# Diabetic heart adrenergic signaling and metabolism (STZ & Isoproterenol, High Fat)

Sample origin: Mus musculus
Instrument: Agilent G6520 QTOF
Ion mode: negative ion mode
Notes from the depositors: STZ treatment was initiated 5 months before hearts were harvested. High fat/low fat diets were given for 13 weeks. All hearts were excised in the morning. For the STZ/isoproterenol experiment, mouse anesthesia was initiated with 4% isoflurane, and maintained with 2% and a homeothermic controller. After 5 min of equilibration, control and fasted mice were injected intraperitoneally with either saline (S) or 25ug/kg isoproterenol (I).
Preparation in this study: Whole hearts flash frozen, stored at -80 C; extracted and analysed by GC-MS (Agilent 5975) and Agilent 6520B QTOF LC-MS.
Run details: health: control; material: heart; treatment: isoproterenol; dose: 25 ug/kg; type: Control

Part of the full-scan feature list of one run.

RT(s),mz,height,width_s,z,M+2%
377,759.488,1.7e3,34,-,-
377,842.947,8.4e2,14,-,-
378,159.093,2.1e3,18,-,-
378,947.580,9.4e2,24,-,-
379,878.554,8.0e2,12,-,-
380,761.514,1.5e3,8,-,-
380,842.933,8.0e2,9,-,-
381,57.031,9.9e2,46,-,-
382,825.511,3.4e3,50,-,-
382,173.079,2.3e3,5,-,-
382,764.529,9.5e2,49,-,-
382,912.593,9.2e2,42,-,-
382,716.499,8.0e2,20,-,-
383,538.170,1.6e3,58,-,-
383,907.515,1.2e3,6,-,-
384,682.568,1.3e3,94,-,-
384,92.922,1.0e3,74,-,-
384,703.470,7.9e2,35,-,-
384,646.591,7.9e2,28,-,-
385,780.522,1.7e3,53,-,-
385,695.440,1.1e3,51,-,-
386,736.454,8.0e2,68,-,-
387,907.506,1.4e3,26,-,-
387,746.475,8.6e2,26,-,-
388,892.560,1.9e3,22,-,-
388,781.524,1.2e3,52,-,-
388,908.527,1.1e3,37,-,-
388,256.079,8.1e2,14,-,-
389,243.035,1.5e3,27,-,-
389,331.246,9.7e2,15,-,-
389,919.587,9.6e2,22,-,-
390,721.463,2.5e3,59,1,-
390,877.567,1.2e3,50,-,-
391,211.074,2.0e3,9,-,-
391,137.016,1.3e3,16,-,-
391,727.487,9.1e2,34,-,-
391,380.073,9.0e2,25,-,-
392,846.555,1.5e3,10,-,-
392,706.607,8.9e2,53,-,-
392,465.136,8.8e2,13,-,-
393,874.552,1.3e3,30,-,-
393,853.540,1.1e3,16,-,-
393,208.059,8.8e2,29,-,-
394,895.577,1.3e3,58,-,-
394,247.031,9.9e2,30,-,-
395,378.074,2.1e3,72,-,-
395,242.068,1.9e3,83,-,-
395,221.058,1.1e3,28,-,-
396,813.507,1.2e3,61,-,-
396,805.505,8.2e2,7,-,-
397,479.155,9.5e2,47,-,-
397,158.974,9.0e2,9,-,-
397,289.049,8.7e2,11,-,-
398,870.553,1.8e3,55,-,-
399,173.089,2.1e3,9,-,-
399,646.587,7.9e2,40,-,-
400,750.499,2.5e3,19,-,-
400,876.534,1.2e3,34,-,-
400,753.447,1.1e3,12,-,-
400,316.102,8.9e2,17,-,-
401,671.439,1.1e3,11,-,-
402,763.505,9.3e2,10,-,-
402,258.909,8.0e2,45,-,-
403,751.493,9.3e2,25,-,-
404,171.094,2.4e3,30,-,-
404,827.522,2.3e3,96,-,-
404,498.269,2.0e3,55,1,-
404,812.504,2.0e3,57,-,-
404,806.517,1.4e3,33,-,-
404,871.572,9.3e2,29,-,-
404,806.205,8.7e2,7,-,-
404,894.561,8.2e2,21,-,-
405,170.997,9.7e2,19,-,-
406,851.549,3.7e3,78,-,-
406,937.600,9.1e2,53,-,-
408,141.010,8.8e2,9,-,-
408,316.105,8.4e2,14,-,-
408,331.249,8.0e2,29,-,-
410,846.563,1.8e3,63,-,-
410,208.056,1.0e3,13,-,-
411,828.526,1.7e3,6,-,-
412,876.554,1.3e3,16,-,-
412,800.520,8.4e2,46,-,-
412,289.044,8.2e2,11,-,-
413,761.525,9.1e2,21,-,-
413,847.564,8.0e2,17,-,-
414,852.544,3.8e3,89,-,-
414,845.543,3.6e3,100,-,-
414,744.512,9.7e2,48,-,-
414,731.459,8.2e2,21,-,-
415,726.478,1.0e3,74,-,-
416,796.509,1.0e3,47,-,-
417,645.279,2.4e3,37,-,-
417,671.444,2.0e3,74,-,-
417,797.506,1.6e3,40,1,24
417,874.550,1.0e3,19,1,-
417,763.489,9.9e2,9,-,-
417,359.102,9.1e2,71,-,-
417,286.086,8.9e2,25,-,-
418,316.102,1.0e3,24,-,-
